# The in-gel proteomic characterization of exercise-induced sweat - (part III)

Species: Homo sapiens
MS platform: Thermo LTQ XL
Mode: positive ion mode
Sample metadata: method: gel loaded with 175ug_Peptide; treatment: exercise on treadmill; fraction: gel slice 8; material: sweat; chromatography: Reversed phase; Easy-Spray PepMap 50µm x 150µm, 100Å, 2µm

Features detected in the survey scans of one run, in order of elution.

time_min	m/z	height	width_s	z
51.71	1584.873	2.5e3	16	-
51.71	1009.546	2.4e3	34	-
51.80	361.026	3.1e3	157	-
51.83	1159.048	5.5e3	29	2
51.83	413.267	3.5e3	81	-
51.83	443.241	1.7e3	27	-
51.87	1145.032	6.0e3	23	2
51.87	682.893	2.1e3	44	-
51.94	1019.480	6.8e3	18	-
51.94	666.284	3.2e3	37	-
51.94	383.266	3.0e3	50	-
52.04	1113.383	7.9e3	24	-
52.04	1591.429	3.7e3	24	-
52.04	1121.568	2.5e3	23	-
52.30	351.176	8.1e3	69	-
52.30	850.443	2.3e3	13	-
52.33	356.070	7.4e3	49	-
52.33	418.113	3.9e3	18	-
52.33	1584.095	1.9e3	26	-
52.40	1115.782	4.7e3	39	-
52.40	781.375	2.0e3	15	-
52.42	352.180	2.0e3	16	-
52.44	527.210	2.5e3	15	-
52.47	503.108	1.4e3	12	-
52.52	1115.581	2.9e3	23	-
52.52	1521.770	2.4e3	8	-
52.54	1116.784	3.4e3	13	-
52.56	1112.583	7.2e3	25	-
52.56	1110.837	4.7e3	25	-
52.56	1696.203	4.2e3	9	-
52.59	371.102	1.7e3	17	-
52.65	1692.703	3.8e3	11	-
52.68	1113.584	6.3e3	28	-
52.68	1113.785	4.5e3	17	-
52.68	1177.586	3.7e3	14	1
52.68	1116.984	3.0e3	14	-
52.68	1017.045	2.6e3	10	-
52.70	360.029	5.1e3	26	-
52.70	1390.728	3.0e3	16	-
52.70	1046.569	2.6e3	18	-
52.72	666.285	2.4e3	10	-
52.75	1019.481	4.2e3	16	-
52.75	1697.705	2.3e3	8	-
52.75	357.148	2.0e3	9	-
52.82	445.256	5.9e3	42	-
52.82	409.220	3.0e3	17	-
52.85	1116.582	4.8e3	57	-
52.85	1121.569	2.7e3	27	-
52.86	403.248	2.9e3	17	-
52.89	461.251	5.6e3	12	-
52.89	1695.807	2.8e3	14	-
52.89	383.266	2.8e3	19	-
52.91	443.241	3.8e3	7	-
52.91	1521.751	3.4e3	18	-
52.91	1143.346	2.9e3	21	-
52.91	479.156	2.4e3	15	-
52.93	370.883	2.6e3	31	-
52.96	421.259	2.3e3	7	-
53.00	441.210	4.2e3	34	-
53.00	798.375	2.9e3	73	-
53.02	1113.581	2.8e3	11	-
53.03	1116.783	4.7e3	22	-
53.10	1696.103	3.6e3	14	-
53.10	413.267	3.0e3	39	-
53.21	1113.384	8.5e3	16	-
53.21	1116.382	7.6e3	25	-
53.21	1417.637	2.3e3	25	-
53.27	1115.780	3.9e3	21	-
53.27	1704.011	2.7e3	22	-
53.34	351.232	1.1e4	19	-
53.34	369.243	1.1e4	19	-
53.34	387.254	1.0e4	21	-
53.34	405.264	1.0e4	17	-
53.34	422.291	5.4e3	16	-
53.34	367.993	3.0e3	60	-
53.45	992.526	3.8e3	80	-
53.57	416.037	3.1e3	30	-
53.59	1112.783	1.0e4	7	-
53.59	503.107	2.7e3	17	-
53.63	427.230	1.9e3	10	-
53.66	1112.983	9.2e3	21	-
53.66	441.210	8.3e3	11	-
53.66	479.156	3.8e3	17	-
53.66	1695.907	2.9e3	12	-
53.73	457.175	4.5e3	12	-
53.73	463.191	2.9e3	8	-
53.76	465.168	2.0e3	8	-
53.79	370.883	2.6e3	41	-
53.81	1115.982	6.8e3	46	-
53.81	1694.910	2.5e3	15	-
53.84	1112.582	6.4e3	38	-
53.90	758.416	3.1e3	46	-
53.92	366.140	7.1e3	19	-
53.92	1521.713	3.7e3	13	-
53.95	1116.181	5.9e3	39	-
54.01	1112.783	1.1e4	32	-
54.06	1590.204	2.9e3	10	-
54.08	379.171	5.2e3	34	-
54.11	798.375	3.1e3	31	-
54.13	1143.349	4.6e3	20	-
54.19	1171.180	7.0e3	22	-
54.19	1115.781	4.6e3	18	-
54.19	932.481	3.4e3	58	-
54.21	734.348	7.1e3	13	-
54.26	361.026	3.2e3	159	-
54.37	1693.403	4.8e3	31	-
54.37	425.230	3.5e3	20	-
54.37	1585.987	3.1e3	25	-
54.40	1113.582	4.0e3	45	-
54.44	657.235	3.3e3	35	-
54.47	664.342	3.5e3	42	-
54.47	1696.701	3.1e3	23	-
54.52	1701.005	3.5e3	23	-
54.59	991.523	5.1e3	69	-
54.61	1113.984	3.6e3	12	-
54.63	758.416	3.9e3	37	-
54.63	1120.564	3.0e3	19	-
54.65	353.248	5.0e3	8	-
54.65	1116.583	4.6e3	44	-
54.65	1699.408	2.9e3	11	-
54.68	413.267	5.2e3	47	-
54.68	1694.003	3.6e3	21	-
54.68	447.272	3.4e3	8	-
54.70	371.258	3.4e3	8	-
54.70	353.230	2.8e3	77	-
54.83	1045.566	3.0e3	24	-
54.85	437.215	3.4e3	15	-
54.85	409.220	3.2e3	15	-
54.87	393.298	1.1e4	23	-
54.87	503.108	2.4e3	7	-
54.93	1695.606	5.2e3	9	-
54.97	1112.983	1.1e4	25	-
54.98	1112.583	5.8e3	14	-
55.03	1116.182	8.1e3	22	-
55.03	1116.584	7.9e3	12	-
55.05	351.215	3.9e3	43	-
55.07	447.272	4.4e3	39	-
55.12	369.243	3.7e3	23	-
55.15	1112.782	1.1e4	14	-
55.15	657.235	2.3e3	21	-
55.15	407.204	2.1e3	13	-
55.24	1116.383	6.4e3	28	-
55.24	370.883	2.1e3	19	-
55.27	780.373	3.9e3	38	-
55.27	437.215	3.0e3	16	-
55.30	440.094	7.6e3	19	-
55.30	503.108	3.2e3	19	-
55.30	353.248	3.0e3	29	-
55.36	1115.781	4.6e3	20	-
55.36	363.055	2.0e3	19	-
55.42	1115.982	5.4e3	33	-
55.42	367.993	3.0e3	21	-
55.45	758.417	2.9e3	29	-
55.52	418.996	8.4e3	43	1
55.52	366.140	3.9e3	50	-
55.55	1113.583	4.6e3	15	-
55.55	437.215	2.9e3	12	-
55.58	402.964	1.8e3	12	-
55.60	1116.183	7.7e3	21	-
55.60	932.481	2.6e3	23	-
55.62	1521.763	3.2e3	8	-
55.68	486.283	8.8e3	10	-
55.68	1201.693	3.8e3	17	-
55.71	353.248	2.9e3	10	-
55.76	456.141	7.7e3	14	-
55.76	446.147	3.9e3	17	-
55.78	413.266	3.3e3	39	-
55.80	1112.782	6.7e3	7	-
55.80	504.105	3.9e3	6	-
55.80	350.119	2.7e3	5	-
55.82	1113.383	7.1e3	17	-
55.82	353.173	3.0e3	8	-
55.82	401.166	2.6e3	9	-
55.82	370.883	1.9e3	7	-
55.84	378.164	2.8e3	14	-
55.84	353.248	2.2e3	7	-
55.87	1116.180	6.0e3	9	-
55.87	434.159	3.8e3	12	-
55.90	1045.566	3.4e3	9	-
55.92	1115.982	6.5e3	9	-
55.94	780.373	3.4e3	16	-
56.01	991.522	6.0e3	21	-
56.01	657.236	3.7e3	14	-
56.03	1119.182	3.0e3	10	-
56.03	1115.780	2.8e3	11	-
56.05	351.215	3.9e3	10	-
56.12	400.985	4.7e3	39	-
56.16	1112.983	8.3e3	73	-
56.17	437.214	2.5e3	6	-
56.19	1116.182	6.0e3	34	-
56.19	366.140	3.2e3	10	-
56.21	493.172	8.6e3	12	-
56.21	384.207	4.5e3	16	-
56.23	471.191	4.9e3	12	-
56.23	477.207	4.5e3	15	-
56.29	570.242	5.8e3	12	-
56.29	361.026	3.9e3	42	-
56.36	447.272	3.3e3	24	-
56.53	443.210	7.1e3	20	-
56.59	1112.782	9.9e3	33	-
56.59	1112.581	4.6e3	111	-
56.64	357.148	6.1e3	51	-
56.67	1113.382	5.4e3	32	-
56.67	413.266	2.9e3	63	-
56.73	376.900	7.6e3	83	-
56.73	387.253	5.5e3	33	-
56.88	550.179	1.2e4	26	-
56.88	530.204	1.1e4	35	-
56.88	504.263	1.1e4	26	-
56.88	555.134	1.1e4	35	-
56.88	509.201	9.2e3	35	-
56.88	511.210	8.6e3	35	-
56.88	565.236	8.6e3	39	-
56.88	473.225	8.6e3	35	-
56.88	581.201	8.3e3	39	-
56.88	639.160	8.2e3	26	-
56.88	461.199	7.8e3	35	-
56.88	591.195	6.2e3	29	-
56.88	549.211	5.9e3	49	-
56.88	758.416	5.1e3	76	-
56.88	547.231	4.9e3	39	-
56.88	369.225	3.7e3	46	-
57.17	529.221	7.6e3	27	-
57.32	879.441	4.6e3	31	-
57.36	415.037	7.0e3	123	-
57.40	404.241	3.4e3	11	-
57.44	357.148	3.8e3	29	-
57.44	400.985	3.6e3	75	-
57.50	369.225	5.0e3	18	-
57.53	536.221	3.4e3	16	-
57.55	475.157	3.9e3	22	-
57.65	780.373	2.8e3	24	-
57.65	367.993	2.7e3	39	-
57.67	1113.183	6.6e3	69	-
57.67	367.227	5.7e3	7	-
57.67	352.266	3.8e3	10	-
57.67	461.198	2.7e3	18	-
57.67	552.176	2.3e3	16	-
57.67	475.004	2.3e3	16	-
57.70	657.235	3.4e3	26	-
57.70	509.201	3.0e3	22	-
57.75	1113.582	3.7e3	27	-
57.75	466.204	2.6e3	20	-
57.80	1585.427	3.9e3	27	-
57.80	1116.383	3.7e3	30	-
57.83	447.272	4.1e3	60	-
57.86	387.251	5.2e3	14	-
58.00	352.213	7.5e3	27	-
58.00	383.204	6.3e3	45	-
58.00	381.225	6.2e3	52	-
58.13	369.226	1.1e4	43	-
58.13	367.210	9.4e3	42	-
58.13	413.233	8.6e3	45	-
58.13	450.270	7.2e3	25	-
58.13	362.254	3.9e3	54	-
58.13	407.205	3.6e3	37	-
58.13	682.887	2.6e3	72	-
58.27	401.218	4.7e3	34	-
58.41	830.577	9.4e3	42	-
58.41	832.309	6.9e3	42	-
58.41	397.221	4.8e3	54	-
58.55	417.264	1.1e4	60	-
59.01	531.143	2.6e3	49	-
59.01	367.246	9.8e2	58	-
59.17	846.526	1.0e4	29	-
59.17	707.454	3.6e3	29	-
59.17	603.408	9.3e2	39	-
59.34	765.496	3.9e3	29	1
59.34	639.371	1.1e3	29	-
59.34	595.344	1.1e3	49	-
59.34	825.546	7.1e2	68	-
59.50	801.497	6.1e3	59	1
59.50	823.539	4.2e3	39	-
59.50	550.628	1.4e3	69	-
59.50	719.491	1.4e3	49	-
59.50	773.444	9.4e2	29	-
59.66	969.669	1.1e4	29	1
59.66	419.315	8.4e3	59	1
59.66	648.647	1.1e3	39	-
59.82	711.428	1.4e3	59	-
59.82	799.481	8.9e2	49	-
59.82	357.282	5.6e2	102	-
59.82	1521.789	4.2e2	69	-
60.15	352.340	6.2e3	57	1
60.15	639.629	5.0e3	57	1
60.15	507.513	9.5e2	49	-
60.15	405.321	6.0e2	39	-
60.15	533.529	4.5e2	49	-
60.31	383.331	3.3e3	46	1
60.31	357.148	2.5e3	49	-
60.31	371.102	2.5e3	49	-
60.31	445.223	1.5e3	36	-
60.31	643.587	1.0e3	46	-
60.31	445.120	1.0e3	43	-
60.31	363.160	9.5e2	26	-
60.31	603.534	8.7e2	56	-
60.31	369.352	8.2e2	56	-
60.31	402.964	5.8e2	38	-
60.31	385.275	4.0e2	39	-
60.31	407.301	3.7e2	57	-
60.45	371.163	2.8e3	27	-
60.45	367.336	1.9e3	37	-
60.45	607.175	1.7e3	29	1
60.45	531.144	1.4e3	32	-
60.45	440.268	1.4e3	39	-
60.45	355.264	9.7e2	56	-
60.45	513.133	7.7e2	38	-
60.45	385.347	6.2e2	49	-
60.45	803.228	5.9e2	62	-
60.45	419.995	5.9e2	28	-
60.54	361.026	8.4e2	37	-
60.54	385.293	6.3e2	39	-
60.59	388.340	1.2e3	48	-
60.59	842.511	8.3e2	29	-
60.59	1252.584	7.6e2	15	-
60.59	475.378	5.5e2	58	-
60.59	505.104	5.4e2	28	-
60.61	503.108	6.6e2	66	-
60.61	412.046	6.2e2	15	-
60.61	504.119	6.1e2	38	-
60.64	489.056	6.1e2	28	-
60.64	1181.547	5.3e2	15	-
60.64	395.229	4.5e2	12	-
60.64	399.252	3.8e2	38	-
60.69	369.142	2.2e3	36	-
60.69	401.168	1.9e3	26	-
60.69	383.157	1.7e3	20	-
60.69	424.184	1.4e3	26	-
60.69	387.152	1.2e3	26	-
60.69	399.291	1.1e3	20	-
60.69	353.249	8.2e2	29	-
60.69	464.214	8.0e2	23	-
60.69	397.136	7.2e2	23	-
60.69	367.264	5.2e2	38	-
60.69	1417.132	5.2e2	15	-
60.69	376.319	5.0e2	12	-
60.69	419.178	4.4e2	20	-
60.79	395.260	7.1e3	45	-
60.79	397.275	7.0e3	37	1
60.79	457.272	6.9e3	44	1
60.79	397.254	5.8e3	26	-
60.79	365.285	5.4e3	47	1
60.79	383.296	5.1e3	47	1
60.79	379.265	3.7e3	45	-
60.79	376.298	3.3e3	34	1
60.79	1069.529	2.1e3	54	-
60.79	393.280	1.2e3	19	-
60.79	1418.138	1.1e3	23	-
60.79	383.266	9.7e2	20	-
60.79	411.255	8.3e2	20	-
60.79	411.233	7.8e2	20	-
60.79	411.291	5.8e2	37	-
61.04	1112.785	1.0e4	40	-
61.04	1113.385	6.8e3	40	-
61.04	360.324	6.2e3	45	-
61.04	1112.583	5.5e3	57	-
61.04	1390.479	5.3e3	26	2
61.04	939.164	1.9e3	30	3
61.04	374.304	1.5e3	36	-
61.20	1394.728	1.1e4	49	2
61.20	1119.381	7.8e3	52	-
61.20	1113.184	7.7e3	61	-
61.20	1116.583	7.5e3	56	-
61.20	1394.477	6.4e3	40	2
61.20	664.342	4.6e3	58	-
61.20	1398.475	4.4e3	56	2
61.20	409.272	4.3e3	49	-
61.20	1116.984	3.1e3	62	-
61.20	1046.569	2.4e3	56	-
61.20	1404.465	2.2e3	36	-
61.37	1119.582	9.0e3	49	-
61.37	1398.726	6.0e3	49	2
61.37	1118.982	5.6e3	56	1
61.37	1400.472	3.5e3	45	-
61.37	666.285	2.1e3	67	-
61.37	1024.540	1.4e3	49	-
61.54	1115.781	6.1e3	50	-
61.54	1120.566	4.4e3	62	-
61.54	758.417	4.2e3	50	-
61.54	1113.584	3.1e3	49	-
61.54	409.220	3.0e3	65	-
61.54	669.332	3.0e3	49	-
61.54	590.326	1.9e3	52	-
61.60	991.522	7.6e3	58	1
61.60	1119.182	7.3e3	56	-
61.60	413.266	7.3e3	49	1
61.60	551.257	6.0e3	60	-
61.60	1122.781	5.4e3	43	-
61.60	1201.692	3.9e3	58	-
61.60	932.481	3.8e3	62	-
61.60	437.215	3.7e3	65	-
61.74	1025.041	3.8e3	50	-
61.74	1045.565	3.7e3	66	-
61.74	1110.177	2.2e3	45	-
61.77	1119.781	4.7e3	62	-
61.77	367.993	2.3e3	77	-
61.80	1177.587	2.7e3	60	-
61.80	845.449	1.8e3	58	-
61.86	467.205	3.0e3	68	-
61.90	371.163	4.6e3	28	-
